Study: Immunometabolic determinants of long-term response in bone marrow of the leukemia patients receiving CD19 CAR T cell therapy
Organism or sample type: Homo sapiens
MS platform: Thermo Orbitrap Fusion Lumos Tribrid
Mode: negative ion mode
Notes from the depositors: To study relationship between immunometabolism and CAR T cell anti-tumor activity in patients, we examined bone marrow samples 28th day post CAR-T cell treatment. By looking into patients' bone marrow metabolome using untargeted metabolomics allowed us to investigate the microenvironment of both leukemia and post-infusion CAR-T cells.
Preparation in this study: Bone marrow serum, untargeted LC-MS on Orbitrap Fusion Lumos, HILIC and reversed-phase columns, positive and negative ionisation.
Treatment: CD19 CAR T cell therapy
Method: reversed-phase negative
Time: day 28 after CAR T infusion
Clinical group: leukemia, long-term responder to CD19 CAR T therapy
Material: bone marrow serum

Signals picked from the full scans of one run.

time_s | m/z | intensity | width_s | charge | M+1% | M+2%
51 | 405.8643 | 6.0e5 | 5 | 1 | 19 | 15
51 | 434.8715 | 3.9e5 | 4 | - | - | -
51 | 291.8838 | 3.6e5 | 5 | - | - | -
51 | 421.8417 | 3.5e5 | 5 | - | - | -
51 | 482.8118 | 3.3e5 | 5 | - | - | -
51 | 458.8525 | 2.7e5 | 4 | - | - | -
51 | 445.8221 | 2.6e5 | 5 | 1 | 16 | -
51 | 548.8521 | 2.4e5 | 4 | 1 | 22 | 31
51 | 535.8220 | 2.2e5 | 4 | 1 | 28 | 25
51 | 118.9662 | 1.9e5 | 6 | - | - | -
51 | 308.9062 | 1.9e5 | 4 | - | - | -
51 | 330.8389 | 1.8e5 | 4 | - | - | -
51 | 302.8953 | 1.8e5 | 5 | - | - | -
51 | 559.8025 | 1.5e5 | 4 | 1 | 29 | -
51 | 314.8615 | 1.5e5 | 4 | - | - | -
52 | 486.8820 | 4.2e5 | 4 | 1 | 20 | -
52 | 178.9490 | 2.7e5 | 6 | - | - | -
52 | 229.8743 | 2.7e5 | 44 | - | - | -
52 | 114.9888 | 2.3e5 | 6 | - | - | -
52 | 502.8589 | 2.2e5 | 4 | 1 | 30 | -
52 | 246.9597 | 1.8e5 | 5 | 1 | 28 | -
52 | 262.9299 | 1.7e5 | 4 | - | - | -
52 | 146.9612 | 1.1e6 | 6 | - | - | -
52 | 100.9337 | 9.5e5 | 36 | - | - | -
52 | 356.9239 | 7.4e5 | 3 | - | - | -
52 | 372.9016 | 5.5e5 | 4 | - | - | -
52 | 396.8818 | 4.4e5 | 3 | - | - | -
52 | 470.9044 | 3.4e5 | 4 | - | - | -
52 | 473.8517 | 3.2e5 | 4 | 1 | 23 | -
52 | 343.8936 | 3.2e5 | 5 | - | - | -
52 | 359.8712 | 2.6e5 | 3 | - | - | -
52 | 380.9042 | 2.2e5 | 4 | - | - | -
52 | 340.9463 | 1.9e5 | 4 | - | - | -
52 | 510.8624 | 1.9e5 | 4 | - | - | -
52 | 489.8286 | 1.9e5 | 4 | - | - | -
52 | 526.8399 | 1.6e5 | 4 | - | - | -
53 | 132.9235 | 9.7e5 | 9 | - | - | -
53 | 424.9118 | 7.7e5 | 2 | - | - | -
53 | 492.8989 | 7.5e5 | 2 | - | - | -
53 | 440.8895 | 6.8e5 | 2 | - | - | -
53 | 408.9341 | 3.7e5 | 2 | - | - | -
53 | 433.8735 | 3.2e5 | 4 | - | - | -
53 | 464.8694 | 3.1e5 | 2 | - | - | -
53 | 622.8573 | 3.0e5 | 2 | - | - | -
53 | 495.8453 | 2.8e5 | 2 | - | - | -
53 | 268.8683 | 2.6e5 | 3 | - | - | -
53 | 488.8288 | 2.2e5 | 2 | - | - | -
53 | 266.9238 | 1.9e5 | 2 | - | - | -
53 | 303.9135 | 1.8e5 | 3 | - | - | -
53 | 402.8989 | 1.1e6 | 4 | - | - | -
53 | 470.8866 | 8.7e5 | 2 | - | - | -
53 | 576.8639 | 4.9e5 | 2 | - | - | -
53 | 600.8506 | 2.6e5 | 2 | - | - | -
53 | 668.8385 | 2.6e5 | 2 | - | - | -
53 | 184.9159 | 2.1e5 | 2 | - | - | -
53 | 326.9006 | 1.7e5 | 6 | - | - | -
54 | 439.8888 | 1.1e6 | 4 | - | - | -
54 | 507.8759 | 1.1e6 | 4 | - | - | -
54 | 538.8746 | 9.1e5 | 3 | - | - | -
54 | 643.8513 | 6.9e5 | 4 | - | - | -
54 | 575.8635 | 6.1e5 | 4 | - | - | -
54 | 478.8479 | 6.1e5 | 4 | - | - | -
54 | 394.8908 | 5.7e5 | 6 | - | - | -
54 | 342.8728 | 5.6e5 | 3 | - | - | -
54 | 410.8607 | 5.5e5 | 4 | - | - | -
54 | 711.8381 | 5.3e5 | 4 | - | - | -
54 | 546.8355 | 5.2e5 | 4 | - | - | -
54 | 666.8420 | 5.0e5 | 4 | - | - | -
54 | 501.8622 | 4.5e5 | 4 | - | - | -
54 | 764.8462 | 3.8e5 | 4 | - | - | -
54 | 598.8546 | 3.7e5 | 6 | - | - | -
54 | 530.8666 | 3.6e5 | 4 | - | - | -
54 | 614.8237 | 3.1e5 | 4 | - | - | -
54 | 637.8377 | 2.8e5 | 2 | - | - | -
54 | 832.8337 | 2.7e5 | 3 | - | - | -
54 | 462.8787 | 2.5e5 | 3 | - | - | -
54 | 569.8495 | 2.5e5 | 3 | - | - | -
54 | 680.8834 | 2.2e5 | 3 | - | - | -
54 | 736.8264 | 2.2e5 | 2 | - | - | -
54 | 760.8390 | 2.0e5 | 2 | - | - | -
54 | 444.8906 | 1.9e5 | 4 | - | - | -
54 | 102.9568 | 1.8e5 | 2 | - | - | -
54 | 121.0295 | 1.6e5 | 53 | - | - | -
55 | 687.8708 | 9.8e5 | 4 | - | - | -
55 | 922.8178 | 9.3e5 | 4 | - | - | -
55 | 838.8530 | 7.7e5 | 4 | 1 | 36 | -
55 | 990.8050 | 5.6e5 | 4 | - | - | -
55 | 906.8405 | 5.1e5 | 4 | - | - | -
55 | 1058.7933 | 4.0e5 | 4 | - | - | -
55 | 734.8289 | 3.9e5 | 4 | - | - | -
55 | 786.3435 | 3.8e5 | 2 | - | - | -
55 | 737.8359 | 3.5e5 | 2 | - | - | -
55 | 682.8108 | 3.1e5 | 3 | - | - | -
55 | 619.8831 | 3.1e5 | 4 | - | - | -
55 | 954.7603 | 3.0e5 | 3 | - | - | -
55 | 886.7729 | 2.7e5 | 2 | - | - | -
55 | 784.8299 | 2.6e5 | 2 | - | - | -
55 | 922.3181 | 2.5e5 | 3 | - | - | -
55 | 772.8659 | 2.1e5 | 3 | - | - | -
55 | 718.3556 | 1.9e5 | 4 | - | - | -
